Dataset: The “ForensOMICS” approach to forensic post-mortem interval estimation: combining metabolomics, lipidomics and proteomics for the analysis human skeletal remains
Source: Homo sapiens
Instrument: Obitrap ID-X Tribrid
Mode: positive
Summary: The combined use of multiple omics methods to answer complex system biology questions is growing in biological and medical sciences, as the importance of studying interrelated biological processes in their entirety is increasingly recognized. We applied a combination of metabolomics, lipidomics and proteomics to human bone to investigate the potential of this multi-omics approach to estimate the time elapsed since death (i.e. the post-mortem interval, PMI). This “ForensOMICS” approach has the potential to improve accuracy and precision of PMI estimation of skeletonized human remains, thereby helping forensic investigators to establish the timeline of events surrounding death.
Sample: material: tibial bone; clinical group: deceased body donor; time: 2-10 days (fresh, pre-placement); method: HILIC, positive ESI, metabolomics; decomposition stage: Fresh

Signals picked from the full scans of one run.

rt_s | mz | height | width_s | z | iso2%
212 | 948.7164 | 2.5e5 | 8 | - | -
212 | 113.1068 | 2.3e5 | 5 | - | -
212 | 304.2988 | 2.2e5 | 13 | 1 | -
212 | 608.3834 | 2.2e5 | 19 | - | -
212 | 800.0566 | 1.7e5 | 8 | 2 | -
212 | 858.0982 | 1.7e5 | 5 | - | -
212 | 832.6329 | 1.6e5 | 5 | - | -
212 | 482.4039 | 1.6e5 | 13 | 1 | -
212 | 821.5676 | 1.5e5 | 6 | 1 | -
212 | 347.1918 | 1.4e5 | 6 | - | -
212 | 215.1382 | 1.4e5 | 5 | - | -
212 | 993.7460 | 1.3e5 | 13 | 1 | -
212 | 749.0356 | 1.1e5 | 10 | - | -
212 | 477.3086 | 1.1e5 | 17 | - | -
212 | 778.5448 | 1.1e5 | 23 | - | -
212 | 924.1365 | 1.1e5 | 11 | - | -
212 | 140.1176 | 1.0e5 | 5 | - | -
212 | 521.3337 | 9.3e4 | 16 | - | -
212 | 865.5939 | 9.0e4 | 6 | - | -
212 | 880.6119 | 8.5e4 | 2 | - | -
212 | 556.4404 | 8.1e4 | 6 | - | -
212 | 129.0653 | 8.0e4 | 5 | - | -
212 | 945.6483 | 7.6e4 | 3 | 2 | -
212 | 159.1122 | 7.1e4 | 3 | - | -
212 | 804.4872 | 7.0e4 | 9 | - | -
212 | 436.3987 | 6.9e4 | 3 | - | -
212 | 760.4602 | 6.8e4 | 5 | - | -
212 | 887.6069 | 6.6e4 | 12 | 2 | -
212 | 327.3805 | 6.4e4 | 11 | - | -
214 | 111.0912 | 2.6e5 | 5 | - | -
214 | 273.1548 | 2.0e5 | 6 | - | -
214 | 183.1122 | 7.7e4 | 7 | - | -
214 | 386.2389 | 7.5e4 | 5 | - | -
214 | 227.1382 | 6.9e4 | 10 | - | -
214 | 315.1651 | 6.3e4 | 5 | - | -
214 | 610.3696 | 2.7e5 | 7 | 1 | -
214 | 318.2125 | 1.0e5 | 6 | - | -
214 | 179.9695 | 8.5e4 | 6 | - | -
214 | 311.1702 | 7.4e4 | 6 | - | -
214 | 399.2231 | 7.2e4 | 11 | - | -
214 | 116.1065 | 6.3e4 | 5 | - | -
215 | 140.0813 | 1.3e5 | 5 | - | -
215 | 187.0571 | 8.9e4 | 6 | - | -
216 | 398.2027 | 7.7e4 | 6 | - | -
217 | 215.1019 | 1.4e5 | 5 | - | -
217 | 216.0873 | 1.0e5 | 5 | - | -
217 | 173.0915 | 7.2e4 | 6 | - | -
217 | 229.1175 | 2.4e5 | 5 | 1 | -
217 | 237.0838 | 1.6e5 | 6 | - | -
217 | 420.1848 | 6.6e4 | 5 | - | -
218 | 251.0994 | 2.5e5 | 5 | - | -
218 | 281.1235 | 1.3e5 | 5 | - | -
218 | 349.1827 | 1.1e5 | 8 | - | -
218 | 465.1943 | 9.3e4 | 3 | - | -
218 | 205.9614 | 7.5e4 | 8 | - | -
218 | 124.0752 | 7.1e4 | 21 | - | -
218 | 514.8182 | 6.5e4 | 6 | - | -
218 | 186.0754 | 6.4e4 | 9 | - | -
218 | 357.2238 | 1.2e5 | 7 | - | -
218 | 481.2605 | 8.4e4 | 6 | - | -
219 | 321.1524 | 2.5e5 | 6 | 1 | -
219 | 573.8482 | 2.9e5 | 7 | 1 | -
219 | 299.1704 | 2.5e5 | 8 | 1 | -
219 | 322.1365 | 1.7e5 | 6 | - | -
219 | 393.2092 | 9.6e4 | 8 | - | -
219 | 226.0679 | 9.6e4 | 5 | - | -
219 | 140.0701 | 9.6e4 | 13 | - | -
219 | 527.8426 | 7.8e4 | 6 | - | -
220 | 513.8162 | 3.3e5 | 8 | - | -
220 | 524.3703 | 2.2e5 | 7 | 1 | -
220 | 290.1102 | 2.2e5 | 4 | - | -
220 | 268.1283 | 1.5e5 | 9 | - | -
220 | 188.1275 | 1.3e5 | 6 | - | -
220 | 475.3244 | 1.0e5 | 4 | - | -
220 | 437.2349 | 1.0e5 | 8 | - | -
220 | 261.1300 | 8.1e4 | 5 | - | -
220 | 399.1401 | 6.4e4 | 5 | - | -
221 | 111.0549 | 6.3e4 | 7 | - | -
221 | 214.1543 | 1.0e5 | 4 | - | -
221 | 225.1226 | 9.4e4 | 6 | - | -
222 | 122.0708 | 3.4e5 | 5 | - | -
222 | 215.1747 | 2.8e5 | 5 | 1 | -
222 | 300.1545 | 2.1e5 | 6 | 1 | -
222 | 480.3439 | 1.4e5 | 6 | 1 | -
222 | 123.0912 | 1.1e5 | 17 | - | -
222 | 305.1562 | 1.1e5 | 9 | - | -
222 | 337.1494 | 7.4e4 | 5 | - | -
222 | 172.1075 | 6.7e4 | 5 | - | -
223 | 217.1540 | 1.1e5 | 6 | - | -
223 | 307.1368 | 9.7e4 | 6 | - | -
223 | 179.1173 | 7.4e4 | 4 | - | -
223 | 225.0856 | 7.0e4 | 6 | - | -
223 | 170.0474 | 6.3e4 | 5 | - | -
224 | 141.0654 | 2.8e5 | 5 | - | -
224 | 285.1548 | 1.1e5 | 7 | - | -
224 | 167.0784 | 6.6e4 | 5 | - | -
224 | 114.1022 | 2.6e5 | 5 | - | -
224 | 252.0948 | 1.0e5 | 5 | - | -
224 | 244.1284 | 7.9e4 | 5 | - | -
225 | 522.3541 | 2.4e5 | 7 | - | -
225 | 308.1208 | 1.8e5 | 5 | 1 | -
225 | 286.1389 | 1.6e5 | 7 | - | -
225 | 269.1124 | 1.4e5 | 5 | - | -
225 | 128.0702 | 1.4e5 | 5 | - | -
225 | 254.1126 | 8.8e4 | 8 | - | -
225 | 314.1701 | 1.3e5 | 7 | - | -
225 | 336.1521 | 6.7e4 | 5 | - | -
226 | 135.0912 | 2.2e5 | 5 | - | -
226 | 138.0545 | 9.8e4 | 5 | - | -
226 | 262.1155 | 9.0e4 | 9 | - | -
227 | 523.3576 | 6.8e4 | 5 | - | -
227 | 105.0695 | 6.8e4 | 5 | - | -
227 | 238.1175 | 6.4e4 | 7 | - | -
228 | 240.1335 | 2.4e5 | 8 | - | -
228 | 143.0810 | 1.6e5 | 4 | - | -
228 | 593.0865 | 1.1e5 | 6 | - | -
228 | 298.1858 | 9.7e4 | 4 | - | -
228 | 227.1018 | 8.2e4 | 9 | - | -
228 | 279.1055 | 8.1e4 | 4 | - | -
228 | 569.2912 | 6.9e4 | 4 | - | -
228 | 667.3069 | 9.5e4 | 5 | - | -
229 | 369.2493 | 1.1e5 | 6 | - | -
231 | 682.4955 | 3.7e5 | 15 | - | -
231 | 770.5477 | 3.6e5 | 5 | - | -
231 | 557.9132 | 3.1e5 | 16 | - | -
231 | 283.1743 | 2.9e5 | 17 | - | -
231 | 665.4174 | 2.8e5 | 6 | - | -
231 | 836.0849 | 2.8e5 | 7 | - | -
231 | 594.4434 | 2.6e5 | 18 | 2 | -
231 | 513.8873 | 2.6e5 | 6 | - | -
231 | 166.0969 | 2.5e5 | 5 | - | -
231 | 173.4617 | 2.4e5 | 2 | - | -
231 | 145.1330 | 2.4e5 | 4 | - | -
231 | 690.4930 | 2.1e5 | 9 | - | -
231 | 734.5190 | 2.0e5 | 11 | - | -
231 | 687.9317 | 1.9e5 | 5 | - | -
231 | 161.1279 | 1.8e5 | 3 | - | -
231 | 721.5048 | 1.7e5 | 5 | 1 | -
231 | 814.5737 | 1.7e5 | 9 | - | -
231 | 300.2008 | 1.6e5 | 11 | - | -
231 | 254.1491 | 1.6e5 | 5 | - | -
231 | 821.5679 | 1.6e5 | 8 | - | -
231 | 526.4297 | 1.5e5 | 12 | 1 | -
231 | 905.6933 | 1.5e5 | 3 | - | -
231 | 607.0930 | 1.4e5 | 20 | - | -
231 | 756.5321 | 1.4e5 | 8 | - | -
231 | 214.1179 | 1.3e5 | 6 | - | -
231 | 570.4556 | 1.3e5 | 5 | - | -
231 | 401.2614 | 1.3e5 | 4 | - | -
231 | 315.2632 | 1.2e5 | 5 | - | -
231 | 964.7118 | 1.2e5 | 6 | 1 | -
231 | 524.4506 | 1.2e5 | 7 | - | -
231 | 705.0100 | 1.2e5 | 12 | - | -
231 | 186.1230 | 1.1e5 | 5 | - | -
231 | 343.1969 | 1.1e5 | 9 | - | -
231 | 540.4454 | 1.1e5 | 2 | - | -
231 | 371.2271 | 1.1e5 | 11 | - | -
231 | 797.9965 | 1.0e5 | 14 | - | -
231 | 771.0486 | 1.0e5 | 10 | - | -
231 | 511.3259 | 9.9e4 | 21 | - | -
231 | 423.2742 | 9.8e4 | 16 | 2 | -
231 | 612.5027 | 9.5e4 | 8 | - | -
231 | 411.2231 | 9.3e4 | 13 | - | -
231 | 506.3912 | 9.3e4 | 13 | - | -
231 | 609.3851 | 9.1e4 | 10 | - | -
231 | 533.8407 | 8.9e4 | 2 | - | -
231 | 880.6122 | 8.8e4 | 10 | - | -
231 | 773.6157 | 8.7e4 | 6 | - | -
231 | 496.4196 | 8.6e4 | 6 | - | -
231 | 844.0823 | 8.4e4 | 10 | - | -
231 | 732.4587 | 8.4e4 | 2 | - | -
231 | 614.4820 | 8.4e4 | 6 | - | -
231 | 583.4084 | 8.3e4 | 15 | - | -
231 | 511.3017 | 8.2e4 | 5 | - | -
231 | 312.2018 | 8.1e4 | 2 | - | -
231 | 452.3938 | 8.1e4 | 9 | - | -
231 | 820.0105 | 7.8e4 | 20 | - | -
231 | 420.4043 | 7.3e4 | 2 | - | -
231 | 892.5393 | 7.2e4 | 7 | - | -
231 | 143.1255 | 7.0e4 | 3 | - | -
231 | 596.3762 | 6.8e4 | 16 | - | -
231 | 169.1329 | 6.8e4 | 6 | - | -
231 | 144.1014 | 6.7e4 | 5 | - | -
231 | 760.4603 | 6.6e4 | 5 | - | -
231 | 902.6252 | 6.4e4 | 6 | - | -
231 | 538.3436 | 6.4e4 | 9 | - | -
231 | 713.0076 | 6.4e4 | 14 | - | -
232 | 110.0596 | 2.2e5 | 5 | - | -
232 | 539.0481 | 1.4e5 | 5 | - | -
232 | 242.1491 | 1.4e5 | 5 | - | -
232 | 373.1713 | 1.0e5 | 7 | - | -
232 | 415.2658 | 6.6e4 | 5 | - | -
233 | 638.4696 | 4.0e5 | 10 | - | -
233 | 563.0669 | 2.3e5 | 20 | 3 | -
233 | 646.4669 | 2.2e5 | 6 | - | -
233 | 506.2594 | 1.9e5 | 5 | 1 | -
233 | 636.7787 | 1.5e5 | 3 | - | -
233 | 660.9840 | 1.5e5 | 5 | - | -
233 | 536.4018 | 1.3e5 | 8 | - | -
233 | 489.3132 | 1.1e5 | 17 | - | -
233 | 568.4765 | 1.0e5 | 12 | - | -
233 | 428.2609 | 1.0e5 | 9 | - | -
233 | 287.1705 | 1.0e5 | 5 | - | -
233 | 508.9933 | 9.1e4 | 5 | - | -
233 | 793.0618 | 8.6e4 | 13 | - | -
233 | 735.0204 | 7.9e4 | 13 | - | -
233 | 352.1974 | 7.9e4 | 4 | - | -
233 | 877.6619 | 7.6e4 | 13 | - | -
233 | 182.0805 | 7.5e4 | 7 | - | -
233 | 493.2919 | 7.4e4 | 4 | - | -
233 | 666.4661 | 7.3e4 | 9 | - | -
233 | 666.4204 | 6.9e4 | 22 | - | -
233 | 103.9551 | 6.6e4 | 7 | - | -
233 | 426.2342 | 6.5e4 | 8 | - | -
233 | 550.3848 | 6.3e4 | 5 | - | -
233 | 408.3677 | 6.3e4 | 13 | - | -
233 | 244.1283 | 3.1e5 | 6 | - | -
233 | 548.3918 | 2.4e5 | 5 | - | -
233 | 581.7004 | 1.0e5 | 6 | 3 | -
233 | 108.0803 | 9.8e4 | 4 | - | -
233 | 455.2605 | 9.4e4 | 10 | - | -
233 | 255.1694 | 7.2e4 | 8 | - | -
234 | 334.2214 | 2.7e5 | 3 | - | -
234 | 665.9188 | 1.8e5 | 15 | - | -
234 | 270.1439 | 1.7e5 | 7 | - | -
234 | 236.0998 | 1.6e5 | 6 | - | -
234 | 157.0966 | 1.5e5 | 5 | - | -
234 | 528.4046 | 1.5e5 | 13 | - | -
234 | 568.3980 | 1.5e5 | 5 | 3 | -
234 | 500.3781 | 1.4e5 | 5 | - | -
234 | 627.1000 | 1.1e5 | 6 | - | -
234 | 611.0515 | 1.0e5 | 10 | - | -
234 | 323.1317 | 1.0e5 | 6 | - | -
234 | 284.1231 | 8.8e4 | 9 | - | -
234 | 181.0965 | 8.7e4 | 12 | - | -
234 | 245.1601 | 8.2e4 | 4 | - | -
234 | 622.4393 | 7.5e4 | 15 | - | -
234 | 668.9817 | 6.6e4 | 13 | - | -
235 | 395.1532 | 8.0e4 | 5 | - | -
236 | 226.1179 | 4.0e5 | 10 | - | -
236 | 200.1023 | 3.6e5 | 5 | - | -
236 | 174.0867 | 3.5e5 | 4 | - | -
236 | 183.0758 | 3.3e5 | 4 | - | -
236 | 209.0914 | 2.6e5 | 6 | - | -
236 | 229.1175 | 2.6e5 | 13 | - | -
236 | 146.1170 | 2.5e5 | 4 | - | -
236 | 643.4042 | 1.9e5 | 16 | 1 | -
236 | 196.1050 | 1.6e5 | 3 | - | -
236 | 309.1525 | 1.5e5 | 6 | - | -
236 | 552.6844 | 1.5e5 | 4 | - | -
236 | 155.0810 | 1.5e5 | 6 | - | -
236 | 583.0734 | 1.4e5 | 2 | - | -
236 | 248.0998 | 1.3e5 | 5 | - | -
236 | 185.0914 | 1.3e5 | 9 | - | -
236 | 337.1475 | 1.3e5 | 6 | - | -
236 | 321.1536 | 1.2e5 | 6 | - | -
236 | 299.1704 | 1.1e5 | 8 | - | -
236 | 138.1021 | 1.1e5 | 7 | - | -
236 | 254.1113 | 9.5e4 | 5 | - | -
236 | 343.1369 | 9.5e4 | 4 | - | -
236 | 201.1227 | 9.1e4 | 5 | - | -
236 | 298.1751 | 8.9e4 | 6 | - | -
236 | 569.0675 | 8.7e4 | 4 | - | -
236 | 477.2420 | 8.6e4 | 4 | - | -
236 | 252.1334 | 8.4e4 | 6 | - | -
236 | 112.0613 | 7.9e4 | 5 | - | -
236 | 539.7170 | 7.8e4 | 4 | - | -
236 | 140.0701 | 7.8e4 | 9 | - | -
236 | 177.0765 | 7.8e4 | 4 | - | -
236 | 245.0946 | 7.4e4 | 4 | - | -
236 | 259.1392 | 7.1e4 | 5 | - | -
236 | 271.1643 | 7.0e4 | 9 | - | -
236 | 249.0839 | 6.6e4 | 6 | - | -
236 | 304.1281 | 6.6e4 | 5 | - | -
236 | 921.6882 | 6.6e4 | 24 | - | -
236 | 520.3314 | 4.1e5 | 19 | - | -
236 | 344.1921 | 3.3e5 | 5 | - | -
236 | 457.2396 | 2.3e5 | 4 | - | -
236 | 857.5958 | 1.7e5 | 7 | - | -
236 | 298.1388 | 1.7e5 | 7 | - | -
236 | 992.7416 | 1.7e5 | 8 | - | -
236 | 256.1283 | 1.6e5 | 8 | - | -
236 | 182.0918 | 1.4e5 | 5 | - | -
236 | 563.7354 | 1.3e5 | 9 | - | -
236 | 656.5292 | 1.2e5 | 6 | - | -
236 | 682.9971 | 1.2e5 | 8 | - | -
236 | 296.1212 | 1.1e5 | 8 | - | -
236 | 555.3119 | 1.1e5 | 6 | - | -
236 | 369.2128 | 9.5e4 | 6 | - | -
236 | 865.5935 | 9.4e4 | 9 | - | -
236 | 203.0397 | 9.3e4 | 10 | - | -
236 | 444.2443 | 9.1e4 | 8 | - | -
236 | 596.3543 | 9.0e4 | 4 | - | -
236 | 402.2452 | 8.9e4 | 5 | - | -
236 | 554.3917 | 8.6e4 | 8 | - | -
236 | 740.4616 | 8.6e4 | 14 | - | -
236 | 371.1921 | 8.3e4 | 8 | - | -
236 | 555.8532 | 8.3e4 | 3 | - | -
236 | 822.5710 | 8.1e4 | 8 | - | -
236 | 339.1652 | 7.8e4 | 6 | - | -
236 | 191.9709 | 7.7e4 | 5 | - | -
236 | 437.1421 | 7.3e4 | 4 | - | -
236 | 238.0581 | 7.3e4 | 5 | - | -
236 | 433.2049 | 7.1e4 | 5 | - | -
236 | 636.4434 | 7.0e4 | 14 | - | -
236 | 651.1196 | 6.9e4 | 8 | - | -
236 | 425.2388 | 6.9e4 | 6 | - | -
236 | 447.2206 | 6.7e4 | 4 | - | -
236 | 504.2423 | 6.7e4 | 5 | - | -
237 | 550.1064 | 1.0e5 | 4 | - | -
237 | 523.6683 | 7.5e4 | 9 | - | -
237 | 173.4587 | 6.2e4 | 7 | - | -
238 | 361.1087 | 2.7e5 | 6 | - | -
238 | 879.6091 | 1.5e5 | 5 | - | -
238 | 797.4954 | 1.1e5 | 9 | - | -
238 | 339.1268 | 9.8e4 | 5 | - | -
238 | 356.1920 | 9.1e4 | 6 | - | -
238 | 264.0947 | 6.8e4 | 6 | - | -
238 | 185.1390 | 4.2e5 | 4 | - | -
238 | 141.0653 | 3.4e5 | 5 | - | -
238 | 140.0523 | 3.1e5 | 4 | - | -
238 | 228.1335 | 2.7e5 | 6 | - | -
238 | 396.2234 | 2.7e5 | 5 | 1 | -
238 | 121.0392 | 2.5e5 | 4 | - | -
238 | 418.2054 | 2.2e5 | 5 | - | -
238 | 201.1591 | 2.1e5 | 5 | - | -
238 | 353.1811 | 2.0e5 | 10 | - | -
238 | 250.1155 | 1.9e5 | 6 | - | -
238 | 349.1827 | 1.8e5 | 4 | - | -
238 | 320.1207 | 1.8e5 | 5 | - | -
238 | 378.1762 | 1.7e5 | 6 | - | -
238 | 114.0545 | 1.7e5 | 5 | - | -
238 | 317.1446 | 1.6e5 | 5 | - | -
238 | 436.2158 | 1.6e5 | 6 | - | -
238 | 418.1691 | 1.6e5 | 5 | - | -
238 | 309.1047 | 1.5e5 | 7 | - | -
238 | 599.3780 | 1.5e5 | 19 | - | -
238 | 437.2352 | 1.4e5 | 4 | - | -
238 | 393.2091 | 1.4e5 | 5 | - | -
238 | 242.1127 | 1.3e5 | 33 | - | -
238 | 280.1261 | 1.3e5 | 5 | - | -
238 | 454.2764 | 1.2e5 | 4 | - | -
238 | 528.1246 | 1.1e5 | 5 | - | -
238 | 305.1561 | 1.1e5 | 5 | - | -
238 | 307.1381 | 1.1e5 | 7 | - | -
238 | 287.1228 | 1.1e5 | 8 | - | -
238 | 429.2448 | 1.0e5 | 6 | - | -
238 | 341.1810 | 1.0e5 | 6 | - | -
238 | 300.1908 | 1.0e5 | 4 | - | -
238 | 468.3883 | 1.0e5 | 5 | - | -
238 | 211.1070 | 1.0e5 | 6 | - | -
238 | 426.1977 | 1.0e5 | 5 | - | -
238 | 438.2343 | 9.7e4 | 6 | - | -
238 | 819.5076 | 9.7e4 | 8 | - | -
238 | 210.0842 | 9.7e4 | 6 | - | -
238 | 365.1429 | 9.4e4 | 6 | - | -
238 | 261.1299 | 9.2e4 | 3 | - | -
238 | 518.3185 | 8.0e4 | 6 | - | -
238 | 462.2334 | 7.9e4 | 5 | - | -
238 | 412.2183 | 7.1e4 | 6 | - | -
238 | 258.1439 | 7.0e4 | 9 | - | -
238 | 482.2601 | 7.0e4 | 9 | - | -
238 | 551.2790 | 7.0e4 | 6 | - | -
238 | 358.2073 | 6.9e4 | 7 | - | -
238 | 210.1230 | 6.8e4 | 5 | - | -
238 | 688.4331 | 6.7e4 | 9 | - | -
238 | 407.1897 | 6.7e4 | 9 | - | -
238 | 332.3302 | 6.6e4 | 30 | - | -
238 | 381.1746 | 6.6e4 | 7 | - | -
238 | 451.2274 | 6.6e4 | 6 | - | -
238 | 584.4710 | 6.3e4 | 10 | - | -
239 | 198.1230 | 1.8e5 | 5 | - | -
239 | 529.2967 | 8.9e4 | 5 | - | -
239 | 493.9838 | 8.4e4 | 4 | - | -
239 | 138.0657 | 7.7e4 | 8 | - | -
240 | 537.6746 | 2.2e5 | 2 | - | -
240 | 800.0567 | 1.9e5 | 18 | - | -
240 | 255.1807 | 1.4e5 | 8 | - | -
240 | 102.1052 | 1.4e5 | 2 | - | -
240 | 861.6669 | 1.4e5 | 7 | - | -
240 | 363.1632 | 1.3e5 | 5 | - | -
240 | 295.1370 | 1.0e5 | 5 | - | -
240 | 312.1179 | 9.9e4 | 4 | - | -
240 | 127.0861 | 9.6e4 | 10 | - | -
240 | 858.5993 | 9.5e4 | 9 | - | -
240 | 833.6369 | 8.3e4 | 6 | - | -
240 | 210.1594 | 8.2e4 | 5 | - | -
240 | 199.1070 | 8.2e4 | 13 | - | -
240 | 389.2565 | 8.0e4 | 6 | - | -
240 | 126.1021 | 7.3e4 | 4 | - | -
240 | 380.1538 | 7.3e4 | 5 | - | -
240 | 349.1477 | 7.1e4 | 7 | - | -
240 | 220.1050 | 6.9e4 | 4 | - | -
240 | 367.2687 | 6.3e4 | 56 | - | -
240 | 404.1899 | 7.7e4 | 6 | - | -
240 | 546.3513 | 6.8e4 | 6 | 1 | -
241 | 131.0810 | 2.1e5 | 5 | - | -
241 | 226.0679 | 7.4e4 | 6 | - | -
241 | 102.0983 | 7.4e4 | 6 | - | -
242 | 280.0894 | 6.7e4 | 3 | - | -
